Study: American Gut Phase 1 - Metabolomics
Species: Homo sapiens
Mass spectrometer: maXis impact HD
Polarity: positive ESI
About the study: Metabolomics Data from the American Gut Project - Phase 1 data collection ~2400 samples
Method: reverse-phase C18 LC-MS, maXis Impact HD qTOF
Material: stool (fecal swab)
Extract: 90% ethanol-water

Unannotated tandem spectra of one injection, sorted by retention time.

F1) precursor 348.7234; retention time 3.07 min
LARGE | 89.0591; 133.0851; 177.1120
MEDIUM | 155.0979; 199.1257; 340.2105; 221.1386; 102.0677; 124.0791; 80.0545; 146.0932; 243.1533; 340.7147; 168.1046; 134.0906; 318.1969
SMALL | 303.1722; 166.0908

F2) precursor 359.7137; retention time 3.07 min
LARGE | 89.0588; 133.0850; 166.0898; 144.0766; 188.1027; 351.2015; 177.1118; 210.1157
MEDIUM | 232.1290; 340.2121; 340.7104; 221.1380; 351.7004; 207.0545; 337.1665; 134.0865; 233.0685; 277.0954

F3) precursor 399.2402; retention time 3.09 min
LARGE | 89.0597; 133.0827; 177.1105; 239.1527
MEDIUM | 221.1368; 187.0964; 189.1143; 145.0830; 211.0978; 337.1168; 363.1998; 134.0872; 364.1908; 371.2318; 153.0522; 148.0874; 163.0997; 115.0361

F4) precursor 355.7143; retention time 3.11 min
LARGE | 340.2129; 133.0849; 89.0589; 177.1104; 199.1262
MEDIUM | 221.1397; 80.0533; 348.7300; 155.0979; 103.0396; 243.1528; 296.1847; 102.0670; 111.0768; 265.1602; 239.1466; 340.1675; 340.7279

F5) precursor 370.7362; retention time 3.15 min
LARGE | 133.0851; 89.0584; 177.1112; 155.0986; 221.1371; 199.1254
MEDIUM | 102.0661; 362.2222; 243.1503; 124.0797; 146.0932; 90.0630; 362.7226; 134.0889; 144.0748; 265.1628; 80.0545
SMALL | 131.0697

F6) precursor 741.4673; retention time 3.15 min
LARGE | 741.4655; 723.4377; 133.0851; 89.0588
MEDIUM | 177.1123; 724.4399; 87.0422; 221.1380; 134.0881
SMALL | 725.4445; 90.0634; 219.1214; 175.0945; 117.0901; 131.0671; 178.1110; 723.3724; 309.1888

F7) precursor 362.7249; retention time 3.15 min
LARGE | 133.0855; 89.0585; 177.1110
MEDIUM | 102.0674; 80.0535; 155.1004; 124.0806; 199.1247; 146.0940; 87.0423; 168.1090; 221.1398; 134.0874; 164.1026
SMALL | 239.1522

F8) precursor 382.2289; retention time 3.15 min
LARGE | 89.0589; 133.0845; 373.2144; 188.1030; 144.0762; 166.0901
MEDIUM | 177.1125; 210.1161; 232.1279; 134.0871; 362.7233; 373.7182; 124.0787; 254.1457; 178.1125; 155.0958; 363.2142; 175.0962

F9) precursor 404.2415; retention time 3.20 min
LARGE | 89.0582; 133.0853; 188.1019; 166.0897; 177.1110; 395.2286; 384.7381; 232.1301
MEDIUM | 210.1138; 144.0768; 395.7290; 254.1400; 221.1358; 385.2411; 134.0882; 178.1174; 199.1244; 276.1573

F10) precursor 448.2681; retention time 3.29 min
LARGE | 133.0855; 89.0591; 439.2524; 177.1106; 188.1029
MEDIUM | 210.1167; 439.7534; 437.2832; 166.0883; 221.1393; 144.0776; 232.1281; 254.1460; 428.7594; 429.2654; 436.7773; 428.2631; 276.1576

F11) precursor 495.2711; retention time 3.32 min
LARGE | 477.2480; 459.2369; 478.2515
MEDIUM | 460.2423; 417.2247; 361.2009; 479.2541; 273.1841; 171.1182; 213.1634; 159.1182; 197.1324; 285.1456
SMALL | 257.1516; 99.0426; 199.1403; 239.1419; 315.1981

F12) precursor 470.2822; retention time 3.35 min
LARGE | 133.0853; 89.0588; 177.1103; 461.2640; 188.1047; 450.7759; 210.1153; 461.7675; 144.0761
MEDIUM | 459.2903; 232.1278; 458.7971; 166.0896; 243.1519; 221.1378; 276.1543; 134.0873; 459.7881

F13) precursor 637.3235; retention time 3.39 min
LARGE | 344.1715; 637.3217; 343.1664
MEDIUM | 635.3062; 345.1779; 469.2581; 470.2558; 510.2246; 512.2380; 271.1360; 285.1595; 513.2545; 270.1354
SMALL | 284.1496; 211.1182

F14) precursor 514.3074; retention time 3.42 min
LARGE | 89.0587; 133.0850; 494.2928; 505.2955; 177.1118; 221.1374; 503.3199
MEDIUM | 502.8189; 514.3083; 254.1420; 503.8244; 494.8093; 232.1305; 175.0944; 505.7917; 144.0760; 87.0426; 188.1006

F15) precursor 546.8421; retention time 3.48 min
LARGE | 89.0588; 133.0851; 177.1126
MEDIUM | 221.1376; 265.1638; 199.1260; 545.2829; 538.3311; 124.0820; 87.0425; 538.8348; 243.1505; 353.2226; 117.0905; 102.0663; 144.0767; 188.1040; 309.1892

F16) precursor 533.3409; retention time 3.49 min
LARGE | 133.0856; 89.0577; 221.1395; 177.1096; 533.3456; 124.0796
MEDIUM | 525.3293; 87.0423; 524.8320; 240.1060; 239.1012; 527.3105; 103.0399; 527.8063; 134.0884; 243.1538; 516.3174; 512.2582

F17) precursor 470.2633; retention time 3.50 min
LARGE | 470.2671; 345.1779; 344.1698
MEDIUM | 156.0770; 285.1587; 468.3026; 468.2396; 180.1021; 272.1477; 467.2996; 271.1427
SMALL | 346.1930; 467.2238; 210.1224; 167.0924; 178.0860; 345.1373; 110.0700

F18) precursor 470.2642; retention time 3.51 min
LARGE | 470.2649; 345.1804; 468.3040
MEDIUM | 156.0753; 344.1713; 468.2491; 166.0879; 285.1598; 467.2985; 346.1741; 212.1295; 157.0803
SMALL | 271.1439; 126.0898; 180.1035; 197.1085; 239.1478; 132.0844

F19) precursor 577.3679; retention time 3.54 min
LARGE | 133.0848; 568.8550; 577.3655; 89.0589; 177.1123; 571.3328; 569.3607
MEDIUM | 560.3453; 569.8585; 221.1391; 571.8401; 295.6937; 178.1172; 144.0777; 166.0909; 276.1521; 560.8438; 243.1522

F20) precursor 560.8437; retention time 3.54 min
LARGE | 133.0852; 89.0577; 177.1126; 199.1243
MEDIUM | 221.1396; 87.0439; 155.0999; 103.0371; 543.2690; 124.0792; 175.0977; 224.1172; 186.1157; 125.0580; 558.2139; 560.8389; 90.0685; 193.0506

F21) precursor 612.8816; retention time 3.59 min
LARGE | 133.0848; 89.0588; 177.1118; 611.3386; 612.8806
MEDIUM | 199.1248; 221.1355; 468.2502; 243.1534; 604.3650; 593.3323; 131.0709; 344.1703; 604.8718; 134.0880; 175.0969; 317.7089; 265.1615

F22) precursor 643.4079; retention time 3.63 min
LARGE | 634.8973; 643.4131; 133.0853; 635.4007; 177.1122; 89.0585
MEDIUM | 637.3724; 635.8994; 641.3163; 626.8831; 221.1417; 265.1561; 317.7040; 166.0882; 472.2457; 155.1013; 131.0655; 254.1397

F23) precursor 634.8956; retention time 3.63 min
LARGE | 89.0591; 133.0850; 510.2282; 177.1123; 343.1262; 511.2256
MEDIUM | 634.8877; 633.2859; 341.1371; 153.0814; 102.0679; 180.1021; 283.1754; 631.8700; 632.3541; 296.1933; 267.1748; 222.1432

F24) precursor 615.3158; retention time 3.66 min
LARGE | 615.3181
MEDIUM | 365.1465; 491.2378; 366.1529; 613.2958; 202.0848; 490.2291; 190.0859; 593.3318; 325.1489; 367.1646; 321.1535; 322.1587; 594.3321; 492.2390; 307.1407; 493.2414; 343.1670

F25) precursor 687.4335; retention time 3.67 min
LARGE | 687.4335; 133.0865; 678.9213; 89.0582; 679.4233; 177.1137
MEDIUM | 682.4009; 309.1916; 124.0791; 681.8990; 210.1150; 375.2004; 370.2120; 166.0900; 500.5840; 679.9237; 276.1519; 239.1526

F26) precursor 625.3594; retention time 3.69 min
LARGE | 622.0280
MEDIUM | 623.0331; 593.3326; 625.3611; 468.2495; 540.0076; 591.3221; 344.1694; 343.1668; 466.2296; 245.9372; 301.1603
SMALL | 243.9408; 247.9326; 287.9471; 393.9697; 594.3375; 477.9896

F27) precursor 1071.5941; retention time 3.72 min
LARGE | 593.3329
MEDIUM | 594.3369; 344.1721; 343.1643; 595.3427; 468.2467; 469.2546; 345.1742

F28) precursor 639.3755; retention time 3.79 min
LARGE | 468.2492; 639.3802; 591.3199; 593.3339; 466.2295; 594.3408; 469.2484; 467.2370; 344.1708
MEDIUM | 592.3181; 343.1666; 285.1593; 303.1709; 637.3611; 345.1738; 408.2278; 438.2021; 301.1535

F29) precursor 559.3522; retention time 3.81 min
LARGE | 215.1270
MEDIUM | 541.3207; 523.3107; 559.3510; 259.1540; 303.1801; 216.1305; 347.2045; 542.3309; 133.0838; 524.3124; 89.0580; 197.1149

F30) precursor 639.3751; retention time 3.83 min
LARGE | 468.2499; 593.3305; 639.3785; 344.1747; 591.3145; 594.3375; 469.2552
MEDIUM | 343.1626; 301.1548; 467.2398; 285.1612; 466.2282; 329.1444; 180.0993; 592.3127; 345.1748; 636.3521; 637.3633

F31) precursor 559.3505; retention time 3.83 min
LARGE | 215.1269
MEDIUM | 541.3247; 523.3169; 89.0592; 559.3558; 259.1540; 303.1795; 133.0839; 216.1295; 391.2303; 177.1111; 197.1154; 542.3207; 524.3152; 347.2076
SMALL | 241.1447

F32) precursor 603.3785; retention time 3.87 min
LARGE | 215.1277
MEDIUM | 603.3785; 585.3508; 567.3397; 303.1814; 216.1311; 259.1544; 133.0849; 89.0582; 347.2030; 197.1160; 568.3442; 586.3512
SMALL | 304.1789

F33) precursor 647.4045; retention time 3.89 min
LARGE | 215.1273
MEDIUM | 647.4065; 629.3740; 259.1530; 303.1791; 216.1305; 89.0586; 611.3623; 347.2062; 133.0848; 197.1166; 177.1117; 630.3708

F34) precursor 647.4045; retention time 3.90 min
LARGE | 215.1266
MEDIUM | 647.4061; 259.1544; 629.3779; 216.1300; 89.0581; 303.1786; 611.3630; 197.1152; 133.0872
SMALL | 347.2077; 630.3704; 177.1122

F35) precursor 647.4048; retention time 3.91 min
LARGE | 215.1274
MEDIUM | 647.4031; 259.1528; 629.3682; 303.1803; 216.1299; 611.3647; 89.0590; 197.1165; 133.0838; 391.2314
SMALL | 241.1410; 347.2110; 177.1110

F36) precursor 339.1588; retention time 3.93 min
LARGE | 339.1566
MEDIUM | 126.0964; 133.0641; 93.0721; 171.1401; 160.0484; 166.0856; 207.1020; 212.0923; 306.1848; 336.6809; 337.1161; 269.9582; 136.9329; 155.0013; 320.1807; 239.0442; 324.1404

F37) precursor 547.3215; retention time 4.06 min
LARGE | 547.3143; 299.1753
MEDIUM | 300.1770; 199.1308; 545.3308; 544.3672; 221.1358; 298.1671
SMALL | 297.1554; 115.0751; 544.2760; 545.2628; 309.2006; 133.0856; 422.2361; 177.1099

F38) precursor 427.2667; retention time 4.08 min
LARGE | 427.2675
MEDIUM | 425.1746; 117.0895; 425.3038; 121.0731; 215.1297; 175.1288
SMALL | 351.1830; 175.0737; 373.2726; 157.0988; 230.0891; 347.2001; 389.2623; 105.0669; 233.1636; 282.0658; 221.1435

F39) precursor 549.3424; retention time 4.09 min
LARGE | 549.3456; 299.1749; 300.1826; 547.3171
MEDIUM | 199.1305; 301.1858; 425.2690; 424.2593; 225.1373
SMALL | 240.1577; 286.1628

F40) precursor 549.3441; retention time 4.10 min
LARGE | 549.3423; 299.1746; 300.1829; 547.3220
MEDIUM | 199.1335; 301.1863; 425.2684; 225.1382
SMALL | 424.2575; 285.1620; 241.1670; 426.2780

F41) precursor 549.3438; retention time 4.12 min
LARGE | 299.1758; 300.1823; 549.3422; 547.3250
MEDIUM | 199.1321; 301.1841; 425.2689; 225.1397; 424.2532; 271.1423; 422.2465; 241.1699; 227.1528; 426.2724; 239.1507; 226.1408

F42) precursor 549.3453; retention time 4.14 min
LARGE | 299.1754; 549.3431; 300.1824; 547.3290
MEDIUM | 199.1327; 301.1845; 425.2665; 424.2603; 227.1577; 426.2617
SMALL | 225.1398; 423.2539

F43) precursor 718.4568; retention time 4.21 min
LARGE | 199.1326; 718.4625
MEDIUM | 200.1359; 139.1143; 345.1942; 684.0941; 683.4264; 133.0840; 87.0417; 131.0843; 321.1664; 715.2557; 226.0998; 445.2359; 334.1551
SMALL | 335.1958; 427.1873; 602.6772

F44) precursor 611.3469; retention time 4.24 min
LARGE | 293.1863; 168.1029; 150.0909; 611.3485; 180.1001; 609.3187; 275.1781
MEDIUM | 294.1919; 304.1765; 291.1775; 301.1544; 608.3087; 151.0948; 302.1594; 126.0895; 305.1559; 343.1612; 306.1516

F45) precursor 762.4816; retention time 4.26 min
LARGE | 199.1328; 762.4824
MEDIUM | 133.0853; 343.1633; 89.0572; 200.1336; 286.8546; 459.3018; 121.0995; 303.1681; 727.4450; 542.2516
SMALL | 594.7036; 635.3356; 435.9266; 173.1205; 199.1045; 225.1512

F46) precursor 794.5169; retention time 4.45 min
LARGE | 794.5159; 143.1074
MEDIUM | 777.4821; 81.0328; 595.3352; 470.4919; 559.2802; 791.3102; 430.1318; 89.0588; 460.9789; 133.0829; 623.6115; 303.1700; 325.2160; 134.0890; 231.0446; 250.1001

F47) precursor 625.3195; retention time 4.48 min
LARGE | 622.0290; 623.0340
MEDIUM | 540.0031; 245.9322
SMALL | 329.9519

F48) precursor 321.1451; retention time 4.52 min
LARGE | 321.1474
MEDIUM | 124.9473; 241.1796; 171.1394; 297.1770; 155.1186; 220.0764; 297.0907; 218.9298; 230.1462; 158.1015; 151.1481; 161.1346; 264.1333; 149.0958; 274.1400; 291.9069; 273.1587

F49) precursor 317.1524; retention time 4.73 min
LARGE | 180.1020
MEDIUM | 240.0536; 181.1060; 242.0719; 222.0411; 304.1767; 224.0627; 95.0843; 225.0654; 317.1557; 258.0578; 108.0819; 115.0734; 207.0282; 239.1640; 279.2381; 105.0341; 105.0678

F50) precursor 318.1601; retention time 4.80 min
LARGE | 180.0999; 171.1364
MEDIUM | 181.1083; 242.0642; 224.0643; 303.1725; 240.0460; 222.0444; 162.0603; 124.0775; 126.0904; 275.1037; 225.0651; 198.1592; 203.1457; 206.1213; 239.1596; 257.1554

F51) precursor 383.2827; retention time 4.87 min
LARGE | 171.1372
MEDIUM | 172.1409; 365.2522

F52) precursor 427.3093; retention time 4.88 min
LARGE | 171.1373
MEDIUM | 409.2802; 172.1401
SMALL | 410.2806

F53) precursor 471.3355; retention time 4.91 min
LARGE | 171.1374
MEDIUM | 453.3067; 172.1413; 454.3084
SMALL | 471.3350

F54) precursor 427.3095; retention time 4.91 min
LARGE | 171.1375
MEDIUM | 409.2799; 172.1409; 410.2852

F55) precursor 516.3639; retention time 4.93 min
LARGE | 171.1374
MEDIUM | 514.3586; 497.3313; 172.1408; 498.3351
SMALL | 133.0853

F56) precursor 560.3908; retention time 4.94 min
LARGE | 171.1374; 558.3846
MEDIUM | 541.3589; 172.1409; 89.0586; 542.3597; 133.0851

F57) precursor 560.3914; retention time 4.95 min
LARGE | 171.1374; 558.3848
MEDIUM | 541.3581; 172.1408; 542.3622; 133.0850
SMALL | 89.0590

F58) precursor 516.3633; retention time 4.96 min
LARGE | 171.1374; 514.3575
MEDIUM | 497.3315; 172.1410; 498.3346

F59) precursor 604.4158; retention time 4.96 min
LARGE | 171.1374; 602.4102
MEDIUM | 585.3837; 172.1407; 133.0851; 89.0590; 586.3887

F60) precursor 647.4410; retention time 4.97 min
LARGE | 171.1374
MEDIUM | 647.4406; 629.4112; 172.1417; 133.0857; 89.0587; 630.4174
